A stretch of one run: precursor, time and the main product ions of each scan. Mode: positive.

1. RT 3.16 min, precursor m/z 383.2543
strong (>30%): 383.2557 323.2261
medium (5-30%): 341.2365 301.1415
weak (<5%): 324.2319

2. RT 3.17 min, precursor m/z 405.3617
strong (>30%): 323.2253
medium (5-30%): 364.2578 345.2148

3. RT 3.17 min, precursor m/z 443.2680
strong (>30%): 443.2674 323.2278 309.2109
medium (5-30%): 383.2496 341.2318

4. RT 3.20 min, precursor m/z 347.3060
strong (>30%): 347.3020 329.2979
medium (5-30%): 330.0003 329.9708 273.2736 272.2685 269.9625 255.2576 254.2650 98.9827

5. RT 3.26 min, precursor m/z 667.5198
strong (>30%): 667.5220
medium (5-30%): 658.9670 607.4987 323.2260 309.2124
weak (<5%): 650.4913 609.4376 607.4042 383.2478 301.1404

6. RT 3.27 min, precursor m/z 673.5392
strong (>30%): 673.5314 329.2452
medium (5-30%): 656.4999 631.5231 613.5048 613.4167 367.2814
weak (<5%): 655.4998 548.0000 389.2581

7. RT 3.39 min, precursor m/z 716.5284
strong (>30%): 716.5338 699.5208 681.4966
medium (5-30%): 511.4033 415.2354 397.2222 227.1277
weak (<5%): 658.4442

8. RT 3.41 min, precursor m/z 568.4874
strong (>30%): 568.4800 551.4624 533.4559
medium (5-30%): 551.3647 515.4484 497.4341 279.2315
weak (<5%): 487.4440 265.2153 177.1171

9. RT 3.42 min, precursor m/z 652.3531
strong (>30%): 652.3575
medium (5-30%): 592.3677 88.1135
weak (<5%): 649.5881 643.9431 635.4332 635.3999 617.5051 617.4262 599.5051

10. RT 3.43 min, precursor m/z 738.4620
strong (>30%): 721.4916 721.4558
medium (5-30%): 678.8068 678.4459 678.4023 460.3492 413.2727 348.3157 169.0236 102.1256

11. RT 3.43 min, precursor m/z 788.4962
strong (>30%): 788.4980 771.5778
weak (<5%): 589.3554 59.0626

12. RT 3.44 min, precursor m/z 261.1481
strong (>30%): 98.9758
medium (5-30%): 244.2051 244.1863 244.1537 244.1255 201.0306 159.9958 140.0027 99.9807 54.9878

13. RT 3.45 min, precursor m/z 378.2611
strong (>30%): 361.2523 100.1131
medium (5-30%): 361.3478 361.3159 317.9868 279.1077 256.9626 165.1133 128.0477 83.0860

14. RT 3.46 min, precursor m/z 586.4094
strong (>30%): 569.3848
medium (5-30%): 569.4747 569.4473 551.5013 523.4769 435.3160 289.2426 197.1318 135.0818 119.0835

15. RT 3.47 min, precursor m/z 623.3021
strong (>30%): 623.3066
medium (5-30%): 614.9407 59.0628
weak (<5%): 606.5486 606.4158 588.5048 563.3745 563.2455 451.1866 345.1369

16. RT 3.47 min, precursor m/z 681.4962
strong (>30%): 681.4976
medium (5-30%): 672.9715 664.4373 637.3103
weak (<5%): 664.4798 664.4603 621.3980 341.3316 221.1432 133.0836

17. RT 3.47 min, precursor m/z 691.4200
strong (>30%): 691.4229 413.2680 301.1407

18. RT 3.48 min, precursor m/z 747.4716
strong (>30%): 747.4761 618.3226 506.1912
medium (5-30%): 730.4478 685.4279 674.4018 674.3806 600.2903 562.2683 438.2002

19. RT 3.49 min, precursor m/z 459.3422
strong (>30%): 459.3452
medium (5-30%): 301.1434
weak (<5%): 442.3384 442.3156 441.3682 399.3317 396.4104 378.3036 340.3291 59.0629

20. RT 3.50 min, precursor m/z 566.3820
strong (>30%): 566.3859 549.3612
medium (5-30%): 549.4653 548.3710 531.4551 531.4267 513.4325 415.2925 251.1998 119.0844

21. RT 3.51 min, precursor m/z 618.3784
strong (>30%): 618.3862
medium (5-30%): 88.1121
weak (<5%): 616.4936 616.4147 609.9235 601.4996 583.4441 531.2971 436.2444 435.2609

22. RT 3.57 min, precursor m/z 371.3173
strong (>30%): 371.3210 259.1904 129.0545 59.0633
medium (5-30%): 326.3333 241.1788 147.0631 111.0431 101.0566 83.0477

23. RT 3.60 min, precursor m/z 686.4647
strong (>30%): 669.5071 391.2849 279.1606
medium (5-30%): 408.3120 205.0854 167.0339 149.0224

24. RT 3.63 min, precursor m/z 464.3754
strong (>30%): 464.3811 447.2898 429.3748 165.0907 74.0971
medium (5-30%): 447.3852 423.3217 181.0257
weak (<5%): 429.0792

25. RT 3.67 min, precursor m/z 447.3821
strong (>30%): 447.3817
medium (5-30%): 429.3600
weak (<5%): 430.3260 430.2541 204.9404 181.0297 165.0894 149.0346 149.0223 88.1080

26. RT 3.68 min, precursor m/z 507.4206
strong (>30%): 507.4161 325.2166
medium (5-30%): 447.2916 143.0085 98.9845
weak (<5%): 489.4324 489.3874 448.3281 59.0634 57.0703

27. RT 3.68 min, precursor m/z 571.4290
strong (>30%): 571.4320
medium (5-30%): 562.9127 554.4984 518.4732 511.3667 508.4804 490.4669 451.3446 433.3384 413.2654

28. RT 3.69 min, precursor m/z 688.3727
strong (>30%): 688.3701 671.5190 671.3452 551.2878 393.2934 392.2914 391.2862
medium (5-30%): 653.4629 431.2342 149.0233

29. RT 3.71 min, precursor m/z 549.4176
strong (>30%): 549.4243
medium (5-30%): 540.9033 532.4537 532.2798 489.2601 489.2366 317.1064
weak (<5%): 309.1831 133.0881 89.0580

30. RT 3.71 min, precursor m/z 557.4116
strong (>30%): 557.4077 548.8995 540.3857
medium (5-30%): 549.3914 548.9259 449.2775 344.3156 301.0957 177.1098
weak (<5%): 133.0586

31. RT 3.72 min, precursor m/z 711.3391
strong (>30%): 711.3401
medium (5-30%): 651.3453 321.2047 266.9770 59.0629
weak (<5%): 651.4704 651.3789 583.0920 433.3737 413.2603

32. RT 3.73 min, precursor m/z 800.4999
strong (>30%): 800.4982 393.2896 392.2885 391.2854
medium (5-30%): 783.5797 410.3167 184.0707 150.0267 149.0228
weak (<5%): 262.1591

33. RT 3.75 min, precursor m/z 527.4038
strong (>30%): 527.4041 518.8913
medium (5-30%): 255.2313 177.1103
weak (<5%): 503.2888 384.2356 273.2411 237.2181 133.0862 89.0620

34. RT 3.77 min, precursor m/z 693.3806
strong (>30%): 693.3876
medium (5-30%): 633.4310 415.2731 414.2738 413.2679 302.1455 301.1421
weak (<5%): 633.2759 303.1469 59.0615

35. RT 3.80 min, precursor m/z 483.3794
strong (>30%): 483.3763 474.8643
medium (5-30%): 466.3576 340.2099 177.1120 133.0854 89.0602
weak (<5%): 415.2490 348.7293 341.3418

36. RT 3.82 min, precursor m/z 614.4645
strong (>30%): 614.4680
medium (5-30%): 597.5143 415.2348 317.2725 299.2595 281.2467 177.0897
weak (<5%): 579.5005 263.2332 245.2297

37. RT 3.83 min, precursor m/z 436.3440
strong (>30%): 436.3482 251.0487
medium (5-30%): 419.3743 419.2372 418.3709 391.2976 377.1287 261.0447 200.2402 149.0204

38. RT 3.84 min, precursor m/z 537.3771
strong (>30%): 537.3798 403.3066 385.2979
medium (5-30%): 519.3788 501.4380 403.3452 239.2356 165.0815 147.0560 111.0455

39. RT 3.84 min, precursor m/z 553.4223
strong (>30%): 553.4252
medium (5-30%): 517.4770 499.4659 493.3705 489.4689 477.2172 402.2730 59.0615
weak (<5%): 535.4837 517.4422

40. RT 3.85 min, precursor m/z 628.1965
strong (>30%): 628.1974 445.1246 371.1021 355.0716
medium (5-30%): 429.0900 341.0197 281.0504 266.9992 223.0633 207.0320

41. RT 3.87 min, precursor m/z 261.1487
strong (>30%): 201.0240 159.0311 98.9755
medium (5-30%): 160.0380 160.0032 149.0217 141.0029 140.9711 140.0016 135.1143

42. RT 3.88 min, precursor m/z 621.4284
strong (>30%): 621.4329
medium (5-30%): 184.0727
weak (<5%): 561.2877 538.2620 343.2216 230.2419 59.0623

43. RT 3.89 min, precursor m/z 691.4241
strong (>30%): 691.4208 413.2675 301.1410

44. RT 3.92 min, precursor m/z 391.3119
strong (>30%): 149.0229
medium (5-30%): 279.1600 167.0338

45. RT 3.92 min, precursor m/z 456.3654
strong (>30%): 456.3690 439.3451 351.3275 333.3137
medium (5-30%): 415.2731 395.3572 379.3231 361.3083 317.3229 315.3044

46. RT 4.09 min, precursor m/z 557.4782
strong (>30%): 437.4347 419.4268
medium (5-30%): 539.4863 539.4595 521.4697 465.4210 413.2723 401.4114 372.2260 167.1533

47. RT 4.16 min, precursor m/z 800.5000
strong (>30%): 393.2883 392.2882 391.2836
medium (5-30%): 782.5712 725.4985 279.1588 184.0738 167.0323 150.0261 149.0221

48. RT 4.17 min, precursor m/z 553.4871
strong (>30%): 553.4925 535.4695 517.4661 489.4650
medium (5-30%): 536.4883 500.4467 499.4604 481.4356 386.2765 377.3546

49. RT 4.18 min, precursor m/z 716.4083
strong (>30%): 716.4084 699.3774 565.3010
medium (5-30%): 699.5447 699.4892 573.3964 563.2897 431.2255 285.1711 119.0839

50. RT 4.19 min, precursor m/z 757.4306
strong (>30%): 757.4313
weak (<5%): 740.5356 739.5623 699.3548 697.3860 697.3672 695.1870 367.2451 184.0707 59.0632

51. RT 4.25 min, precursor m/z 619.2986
strong (>30%): 619.2982
medium (5-30%): 589.2885
weak (<5%): 563.2493 563.2294 533.2352 507.1783 361.1463 339.2492 305.0938 117.0099

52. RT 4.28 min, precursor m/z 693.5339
strong (>30%): 693.5325 415.2789 414.2711
medium (5-30%): 685.0178 413.2656 303.1490 302.1469 301.1403
weak (<5%): 676.4870 633.3964

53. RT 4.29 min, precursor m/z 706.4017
strong (>30%): 706.4075
medium (5-30%): 689.4414 671.4041 428.2865 88.1116
weak (<5%): 689.5241 648.5153 427.2849 316.1995 184.0749

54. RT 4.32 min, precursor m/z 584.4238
strong (>30%): 584.4308
medium (5-30%): 567.4973 567.4516 504.3595 286.1973 160.0863
weak (<5%): 549.4015 221.1526 197.1302 194.1153

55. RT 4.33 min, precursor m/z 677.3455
strong (>30%): 617.4589 617.1827
medium (5-30%): 660.3635 617.4348 617.4135 617.2733 579.5397 538.3680 398.3067 184.0735

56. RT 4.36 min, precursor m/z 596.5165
strong (>30%): 596.5157 579.4942 561.4905 543.4788
medium (5-30%): 533.4959 525.4713 515.4853 281.2464 263.2379

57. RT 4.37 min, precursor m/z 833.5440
strong (>30%): 833.5503
medium (5-30%): 816.5180 760.4659 704.3917 648.3219 219.1716
weak (<5%): 816.6221 816.5505 542.2869 413.2707

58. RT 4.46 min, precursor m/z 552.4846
strong (>30%): 552.4872 535.4609
medium (5-30%): 517.4599 499.4530
weak (<5%): 494.2424 476.2318 385.2766 283.1748 165.0900 133.0854

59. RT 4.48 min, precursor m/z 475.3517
strong (>30%): 419.1659 418.1636
medium (5-30%): 458.2892 417.1611 415.2740 361.0951 295.1963 147.0200 59.0624
weak (<5%): 393.3089

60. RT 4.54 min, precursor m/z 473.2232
strong (>30%): 473.2235 417.1608
medium (5-30%): 361.0987 305.0355 229.0030 210.9920 165.0309 147.0202

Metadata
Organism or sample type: Homo sapiens
Method: reversed-phase LC-MS QTOF positive mode
Clinical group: Diabetic
Material: plasma
Neuropathy: Neuropathy
Data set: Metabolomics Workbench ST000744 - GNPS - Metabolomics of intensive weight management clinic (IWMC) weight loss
